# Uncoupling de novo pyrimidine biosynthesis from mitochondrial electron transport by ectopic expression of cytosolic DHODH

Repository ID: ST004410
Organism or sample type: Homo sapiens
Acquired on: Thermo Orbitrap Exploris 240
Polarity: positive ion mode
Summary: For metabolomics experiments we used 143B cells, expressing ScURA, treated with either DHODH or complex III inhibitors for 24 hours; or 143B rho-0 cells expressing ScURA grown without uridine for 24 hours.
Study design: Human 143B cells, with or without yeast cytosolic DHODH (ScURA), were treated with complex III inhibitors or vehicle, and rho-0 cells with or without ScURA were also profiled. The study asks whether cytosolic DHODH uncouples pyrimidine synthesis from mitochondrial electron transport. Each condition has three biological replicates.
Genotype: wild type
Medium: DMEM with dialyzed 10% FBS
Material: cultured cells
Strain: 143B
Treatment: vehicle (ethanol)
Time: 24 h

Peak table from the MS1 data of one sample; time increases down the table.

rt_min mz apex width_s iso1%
11.27 100.112 1.4e5 318 -
11.27 821.687 1.3e5 7 -
11.27 776.954 9.0e4 15 -
11.27 779.702 8.5e4 5 -
11.27 780.175 7.7e4 11 -
11.28 813.684 1.9e5 7 -
11.28 780.263 1.0e5 10 -
11.28 739.763 9.2e4 21 -
11.28 786.049 7.1e4 5 -
11.30 146.165 5.0e5 13 -
11.30 841.618 1.2e5 18 133
11.30 854.479 1.2e5 10 -
11.30 788.945 1.1e5 18 -
11.31 84.081 4.2e5 24 -
11.31 169.095 2.3e5 16 -
11.31 72.081 2.3e5 99 -
11.31 813.821 1.6e5 19 -
11.31 102.091 1.0e5 21 -
11.31 89.107 9.0e4 24 -
11.31 723.732 8.3e4 7 -
11.31 645.148 7.9e4 12 -
11.33 130.086 1.1e6 15 -
11.33 358.201 7.4e5 10 15
11.33 852.383 1.1e5 7 -
11.33 212.101 9.2e4 27 -
11.33 778.612 8.0e4 7 -
11.33 264.253 7.8e4 246 -
11.33 746.045 7.5e4 12 -
11.35 191.077 2.3e5 15 -
11.35 852.479 1.4e5 7 -
11.35 779.520 1.2e5 8 -
11.35 860.719 1.0e5 21 -
11.35 895.001 9.9e4 16 -
11.35 213.095 8.7e4 70 -
11.35 129.102 7.8e4 14 -
11.35 786.092 7.4e4 9 -
11.35 821.640 7.0e4 11 -
11.36 212.090 1.2e5 33 -
11.36 469.184 1.1e5 14 -
11.36 775.640 1.0e5 21 -
11.36 858.040 8.1e4 9 -
11.36 897.202 7.8e4 10 -
11.36 226.086 7.6e4 13 -
11.38 345.059 7.3e5 14 -
11.38 367.041 2.5e5 15 -
11.38 355.155 1.8e5 15 -
11.38 543.005 1.8e5 14 -
11.38 894.951 1.6e5 13 -
11.38 845.155 1.2e5 13 -
11.38 777.264 9.1e4 15 -
11.38 465.018 8.4e4 20 -
11.38 845.300 7.5e4 9 -
11.39 499.041 4.2e5 16 -
11.39 323.077 1.8e5 11 -
11.39 882.951 1.2e5 21 -
11.39 860.671 1.1e5 9 -
11.39 882.879 1.0e5 12 -
11.39 389.023 7.4e4 12 -
11.41 521.023 3.5e5 17 -
11.41 854.526 1.2e5 13 -
11.41 860.575 1.1e5 17 -
11.41 778.481 1.0e5 12 -
11.41 882.809 9.1e4 18 -
11.41 104.107 7.8e4 50 -
11.42 813.639 1.7e5 17 -
11.42 854.288 1.5e5 9 -
11.42 778.436 1.4e5 6 -
11.42 714.895 9.4e4 17 -
11.44 813.729 1.1e5 12 -
11.44 815.549 9.7e4 22 -
11.44 696.988 9.5e4 17 -
11.44 786.777 8.1e4 13 -
11.44 883.024 7.8e4 18 -
11.45 896.903 8.9e4 8 -
11.47 882.737 1.0e5 20 -
11.47 852.288 9.2e4 20 -
11.47 897.101 8.6e4 8 -
11.47 833.352 8.2e4 20 -
11.49 778.263 1.1e5 8 -
11.50 882.664 1.6e5 10 -
11.50 833.210 9.3e4 19 -
11.50 860.623 7.7e4 8 -
11.52 821.371 7.6e4 18 -
11.52 780.352 7.6e4 8 -
11.53 813.683 1.0e5 5 -
11.53 775.355 7.2e4 11 -
11.55 833.138 8.8e4 21 -
11.56 780.132 1.1e5 7 -
11.58 894.800 1.3e5 15 -
11.58 275.913 1.2e5 18 -
11.58 456.832 9.8e4 18 -
11.58 833.065 9.4e4 13 -
11.58 789.013 9.2e4 7 -
11.58 434.850 9.2e4 21 -
11.58 340.894 8.1e4 50 -
11.58 815.594 7.8e4 19 -
11.58 318.912 7.4e4 51 -
11.60 842.120 1.2e5 10 -
11.60 896.850 9.6e4 7 -
11.60 821.549 8.9e4 18 -
11.61 778.569 1.2e5 8 -
11.63 895.052 1.3e5 15 -
11.63 854.239 1.0e5 8 -
11.63 777.662 9.6e4 21 -
11.63 428.037 8.0e4 10 -
11.64 815.686 1.1e5 12 -
11.64 895.101 9.6e4 11 -
11.66 240.144 1.3e5 8 -
11.66 745.961 1.2e5 8 -
11.67 852.381 1.8e5 13 -
11.67 813.546 1.1e5 14 -
11.69 252.163 4.8e5 14 29
11.69 813.774 1.7e5 8 -
11.69 821.642 1.1e5 6 -
11.69 752.701 9.9e4 10 -
11.69 860.480 8.3e4 11 -
11.69 852.240 8.3e4 5 102
11.69 813.911 8.1e4 5 -
11.69 779.520 7.8e4 8 -
11.70 860.528 9.3e4 8 -
11.70 897.102 9.1e4 6 -
11.74 175.119 1.1e5 19 -
11.75 821.458 1.1e5 6 -
11.77 815.549 8.1e4 7 -
11.77 777.110 6.9e4 15 -
11.78 778.219 1.3e5 15 -
11.78 410.041 1.0e5 193 -
11.80 778.481 1.3e5 7 -
11.80 852.621 8.9e4 13 -
11.81 833.352 7.5e4 10 -
11.81 833.209 7.0e4 6 -
11.84 896.951 1.3e5 8 -
11.84 778.264 1.0e5 11 -
11.84 714.727 9.7e4 11 -
11.86 813.730 1.7e5 7 -
11.86 894.749 9.5e4 12 -
11.86 212.102 8.6e4 23 -
11.86 854.336 8.6e4 12 -
11.86 87.092 7.4e4 278 -
11.86 852.097 7.2e4 5 -
11.86 882.879 7.1e4 15 -
11.88 860.525 1.3e5 7 -
11.88 240.144 1.1e5 14 -
11.89 746.001 7.7e4 8 -
11.89 852.143 7.5e4 12 -
11.91 894.950 1.7e5 4 -
11.91 813.776 1.5e5 7 -
11.91 895.000 1.3e5 7 -
11.91 416.874 9.6e4 155 -
11.94 137.071 9.6e5 4 -
11.94 184.073 6.4e5 4 -
11.94 204.087 2.7e5 4 -
11.94 128.071 1.9e5 17 -
11.94 896.999 9.2e4 24 -
11.94 714.894 7.1e4 16 -
11.95 854.573 7.8e4 15 -
11.95 777.729 7.7e4 5 -
11.97 813.683 1.4e5 5 -
11.97 778.393 9.8e4 9 -
11.98 894.901 1.2e5 21 -
11.98 852.429 1.2e5 18 -
11.98 212.101 7.4e4 5 -
11.98 746.042 7.3e4 7 -
11.98 833.497 7.1e4 9 -
12.00 157.080 2.9e5 82 -
12.00 896.850 7.6e4 5 -
12.02 110.071 3.4e5 82 -
12.02 896.900 1.2e5 12 -
12.02 854.431 1.1e5 26 -
12.02 821.412 9.8e4 12 -
12.02 813.546 9.0e4 7 -
12.03 852.477 1.2e5 9 -
12.03 813.500 1.1e5 8 -
12.03 833.425 7.2e4 13 -
12.03 692.364 7.1e4 8 -
12.08 778.304 9.5e4 17 -
12.08 813.638 9.3e4 10 -
12.08 779.521 8.4e4 10 -
12.08 714.895 7.0e4 4 -
12.09 714.727 7.6e4 8 -
12.11 852.238 1.6e5 23 -
12.11 882.665 1.2e5 14 -
12.11 255.019 8.2e4 74 -
12.12 885.566 1.2e5 6 -
12.12 860.527 1.1e5 6 -
12.12 777.110 1.1e5 8 -
12.12 896.999 8.7e4 13 -
12.12 400.245 7.9e4 307 -
12.16 240.144 1.2e5 20 -
12.16 860.719 9.4e4 9 -
12.16 833.281 9.0e4 35 -
12.16 894.902 8.5e4 4 -
12.17 894.850 1.2e5 50 -
12.17 857.144 1.2e5 9 -
12.17 860.289 9.8e4 7 -
12.19 859.434 2.2e5 10 -
12.19 253.023 2.1e5 73 -
12.19 859.576 1.6e5 7 76
12.19 813.776 7.7e4 10 -
12.20 859.505 1.5e5 8 -
12.20 858.075 1.2e5 7 -
12.20 273.918 1.1e5 148 -
12.20 859.219 1.0e5 8 107
12.20 801.271 9.8e4 10 -
12.20 858.360 9.0e4 12 -
12.22 859.649 1.8e5 10 49
12.22 563.925 1.0e5 49 -
12.22 833.065 9.6e4 16 -
12.22 894.751 7.7e4 11 -
12.23 852.430 1.2e5 11 -
12.23 858.290 1.0e5 10 -
12.23 857.216 9.8e4 12 -
12.23 803.272 7.8e4 8 -
12.23 777.796 7.5e4 7 -
12.23 240.152 7.3e4 331 -
12.25 858.431 2.0e5 6 -
12.25 857.001 1.6e5 10 -
12.25 802.338 1.1e5 6 -
12.25 858.218 9.4e4 14 -
12.25 799.935 8.8e4 10 -
12.25 800.201 8.8e4 8 -
12.25 833.137 7.8e4 16 -
12.27 240.144 1.1e5 9 -
12.27 858.145 9.3e4 13 -
12.28 209.033 1.0e5 67 -
12.30 841.618 1.2e5 17 -
12.33 821.594 1.3e5 7 -
12.33 852.334 1.1e5 16 -
12.33 212.090 8.9e4 30 -
12.33 833.209 8.0e4 13 -
12.34 387.961 1.1e5 62 -
12.36 240.143 1.2e5 16 -
12.39 859.505 1.1e5 7 -
12.39 813.683 9.3e4 7 -
12.39 897.301 7.8e4 13 -
12.39 282.155 7.2e4 241 -
12.41 842.036 9.7e4 19 -
12.41 852.478 8.6e4 7 -
12.41 852.382 8.1e4 17 -
12.42 212.090 9.0e4 5 -
12.44 896.999 8.6e4 20 -
12.45 104.107 7.7e4 13 -
12.45 574.827 7.6e4 148 -
12.47 815.547 8.9e4 12 -
12.47 777.187 8.7e4 12 -
12.48 894.901 9.5e4 12 -
12.50 813.637 9.4e4 12 -
12.50 833.137 9.1e4 38 -
12.52 894.850 8.0e4 11 -
12.55 852.429 1.3e5 7 -
12.55 852.191 1.1e5 5 -
12.56 108.056 2.7e5 4 -
12.56 111.055 1.3e5 13 -
12.56 115.964 1.2e5 207 -
12.56 97.040 1.1e5 6 -
12.58 340.268 1.0e5 270 -
12.61 240.144 1.2e5 19 -
12.62 841.702 1.0e5 7 51
12.62 833.352 8.0e4 7 -
12.64 813.592 1.0e5 12 -
12.67 213.095 7.7e4 28 -
12.67 882.808 7.0e4 11 -
12.73 813.730 8.2e4 10 -
12.75 108.056 1.6e5 6 -
12.77 240.144 1.3e5 13 -
12.78 397.993 1.2e5 128 -
12.78 841.702 8.6e4 11 -
12.78 777.662 8.0e4 7 -
12.80 882.665 1.1e5 21 -
12.80 314.944 8.1e4 154 -
12.80 214.927 7.8e4 145 -
12.83 786.188 7.5e4 8 -
12.83 842.120 7.4e4 16 -
12.84 813.683 9.2e4 8 -
12.86 102.128 1.1e5 327 -
12.86 813.546 9.3e4 4 -
12.91 897.302 8.0e4 7 -
12.91 896.998 7.8e4 7 -
12.95 552.845 1.1e5 125 -
12.95 390.883 8.5e4 139 -
12.98 584.820 1.0e5 124 -
13.00 552.858 1.2e5 109 -
13.00 833.210 9.3e4 11 -
13.02 240.144 1.2e5 13 -
13.02 566.846 1.2e5 125 -
13.02 409.853 1.0e5 140 -
13.03 704.864 3.1e5 115 -
13.05 157.989 9.3e4 254 -
13.06 833.281 1.0e5 7 -
13.08 528.900 1.1e6 123 5
13.08 550.869 1.6e5 121 -
13.08 588.827 7.5e4 123 -
13.09 354.940 1.2e5 126 -
13.09 213.095 8.6e4 17 -
13.11 212.090 1.0e5 45 -
13.11 222.029 9.9e4 132 -
13.11 833.423 7.3e4 8 -
13.11 390.891 7.2e4 125 -
13.12 240.144 1.5e5 8 -
13.16 852.288 8.1e4 11 -
13.17 408.855 1.2e5 139 -
13.17 289.238 7.7e4 131 -
13.20 257.978 2.0e5 149 -
13.20 392.915 1.2e5 130 -
13.22 585.817 8.7e4 119 -
13.22 777.033 7.4e4 5 -
13.23 852.383 1.0e5 7 -
13.23 431.909 8.9e4 130 -
13.23 880.828 7.8e4 52 -
13.25 606.802 7.4e4 130 -
13.26 240.144 1.1e5 9 -
13.26 376.894 7.9e4 97 -
13.28 273.955 7.8e4 153 -
13.30 290.944 7.8e4 119 -
13.31 212.099 2.0e5 4 -
13.33 315.942 1.4e5 156 -
13.33 259.967 1.2e5 133 -
13.36 280.994 2.2e5 157 -
13.37 240.143 1.2e5 21 -
13.39 374.905 1.2e5 139 -
13.42 841.869 1.5e5 8 -
13.44 235.967 2.2e5 124 -
13.44 393.920 9.4e4 105 -
13.45 388.182 7.0e4 150 -
13.47 213.095 8.0e4 16 -
13.48 777.728 8.1e4 12 -
13.50 414.863 8.3e4 131 -
13.53 726.847 3.3e5 118 -
13.55 572.851 9.7e4 118 -
13.55 777.187 8.6e4 13 -
13.55 213.094 7.6e4 6 -
13.56 212.089 9.8e4 83 -
13.56 412.865 7.0e4 138 -
13.58 240.144 1.2e5 23 -
13.59 550.882 1.1e6 135 -
13.59 148.097 1.1e5 353 -
13.59 178.976 1.0e5 122 -
13.59 212.101 9.9e4 40 -
13.61 255.945 1.8e5 154 -
13.61 158.961 1.4e5 128 -
13.62 277.927 7.6e4 153 -
13.64 123.040 1.2e5 204 -
13.64 841.701 1.1e5 21 -
13.64 833.137 8.5e4 13 -
13.64 854.435 8.2e4 4 -
13.65 213.095 7.8e4 7 -
13.65 574.840 7.6e4 83 -
13.67 212.090 8.0e4 7 -
13.69 193.998 1.0e6 147 -
13.72 434.848 9.1e4 3 -
13.78 213.095 7.1e4 11 -
13.79 396.887 1.2e5 142 -
13.81 241.155 3.1e5 310 -
13.81 277.199 3.0e5 314 -
13.83 212.098 2.2e5 4 -
13.84 339.264 4.6e5 279 -
13.84 220.133 1.1e5 352 -
13.84 239.967 1.0e5 152 -
13.84 212.090 8.2e4 12 -
13.84 316.285 7.8e4 308 -
13.87 240.143 1.1e5 10 -
13.87 430.837 8.7e4 148 -
13.90 212.089 7.9e4 21 -
13.94 748.829 2.8e5 74 -
13.94 398.876 1.0e5 74 -
13.95 572.864 6.9e5 68 5
13.97 412.873 7.7e4 149 -
13.97 842.119 7.7e4 17 -
13.97 257.949 7.0e4 56 -
13.98 212.102 8.8e4 14 -
13.98 236.909 8.6e4 58 -
14.00 770.811 1.9e5 18 -
14.00 302.976 8.5e4 51 -
14.00 420.858 8.2e4 26 -
14.01 594.846 4.8e5 13 -
14.01 792.793 1.3e5 9 -
14.01 294.866 7.4e4 11 -
14.03 418.881 1.1e6 8 -
14.03 128.954 9.7e5 4 -
14.03 616.828 3.6e5 7 -
14.03 340.894 1.3e5 7 -
14.03 74.097 1.2e5 6 -
14.03 814.774 1.0e5 6 -
14.03 100.077 7.5e4 9 -
14.03 842.036 7.3e4 14 -
14.03 280.915 7.1e4 9 -
14.05 440.863 9.0e5 7 -
14.05 638.810 3.2e5 7 -
14.05 660.792 2.7e5 6 -
14.05 362.876 1.0e5 6 -
14.05 836.757 7.2e4 5 -
14.06 462.845 7.4e5 6 -
14.06 484.827 3.1e5 6 -
14.06 682.774 2.4e5 5 -
14.06 546.828 2.2e5 6 -
14.06 766.757 9.3e4 4 -
14.08 286.881 8.7e5 21 -
14.08 348.882 2.7e5 7 -
14.08 568.810 1.6e5 6 -
14.08 304.892 1.6e5 7 -
